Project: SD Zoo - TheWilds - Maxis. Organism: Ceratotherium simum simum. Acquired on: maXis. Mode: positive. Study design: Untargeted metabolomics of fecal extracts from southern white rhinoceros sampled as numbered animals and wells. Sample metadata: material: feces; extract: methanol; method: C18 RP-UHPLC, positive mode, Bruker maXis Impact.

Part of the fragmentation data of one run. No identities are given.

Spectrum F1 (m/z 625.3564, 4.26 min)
393.9715	3
455.9860	2
475.9940	3
477.9900	5
540.0060	12
541.0093	2
558.0148	4
622.0286	100
623.0310	24

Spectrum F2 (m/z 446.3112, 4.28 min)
101.0591	7
107.0842	5
109.1014	5
110.0728	5
125.0953	5
136.0614	35
142.0867	26
160.0971	100
161.1004	9
260.1856	24
261.1852	5
402.2803	4
428.3027	9
446.3130	15

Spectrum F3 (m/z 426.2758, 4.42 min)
117.0698	4
122.0931	5
123.0414	4
124.1140	4
126.0916	6
144.1053	7
185.1301	4
237.1103	5
272.1520	13
300.1840	14
301.1917	100
302.1965	23
406.2624	4
426.2751	56

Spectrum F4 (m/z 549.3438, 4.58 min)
93.0704	2
123.0415	3
197.0795	3
299.1761	48
300.1836	100
301.1859	22
302.1962	3
424.2632	7
425.2689	15
426.2657	6
547.2742	2
547.3228	3
547.3478	3
549.3453	29

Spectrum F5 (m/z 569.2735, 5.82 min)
165.0514	4
181.0879	10
195.0971	10
209.0826	6
212.0904	4
223.0972	4
225.0745	5
251.0923	5
271.1219	4
293.1721	5
323.1489	6
441.2011	4
567.3299	4
569.2786	100

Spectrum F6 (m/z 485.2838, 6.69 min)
98.9849	5
123.0410	6
137.0572	8
137.0968	6
139.0759	6
155.0124	18
209.0807	7
237.1112	6
239.2363	7
295.1558	6
313.2758	100
314.2796	20
315.2812	6
437.1849	11

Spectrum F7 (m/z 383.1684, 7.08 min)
121.0623	85
123.0428	100
123.1174	97
133.1004	67
175.1503	84
181.0846	77
193.0857	68
197.0785	95
201.1642	45
209.0785	100
221.1080	45
237.1164	58
339.2234	49
373.2250	60

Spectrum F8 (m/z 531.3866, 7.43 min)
123.0422	7
137.0579	6
137.0978	4
181.0862	4
195.0997	4
197.0790	4
200.9520	4
209.0724	4
223.0939	3
285.1291	3
531.3887	100

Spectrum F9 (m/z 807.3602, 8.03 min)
135.0423	19
181.0843	9
247.0956	80
248.0968	17
329.1702	11
359.1485	100
360.1494	13
471.2002	57
472.2030	19
583.2521	32
584.2659	7
695.2993	16
696.3087	9
807.3536	44

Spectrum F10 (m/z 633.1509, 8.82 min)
123.0419	7
137.0563	8
195.1001	4
197.0813	6
237.1090	6
255.1222	4
277.1382	4
293.1370	4
311.1503	4
313.1597	4
327.1390	4
329.1568	12
341.1525	5
633.1491	100

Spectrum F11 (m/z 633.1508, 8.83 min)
177.0897	3
181.0851	6
193.0841	3
195.0976	3
197.0781	5
209.0817	3
237.1097	4
267.1216	3
295.1479	3
329.1543	4
357.0724	4
385.1876	3
631.3181	4
633.1491	100

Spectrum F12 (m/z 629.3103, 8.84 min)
123.0442	42
137.0579	54
209.0820	42
221.1162	44
223.0636	45
225.0406	51
237.1134	45
267.0034	48
299.0606	55
311.1521	55
323.1429	46
355.0683	100
356.0701	62
369.1903	51
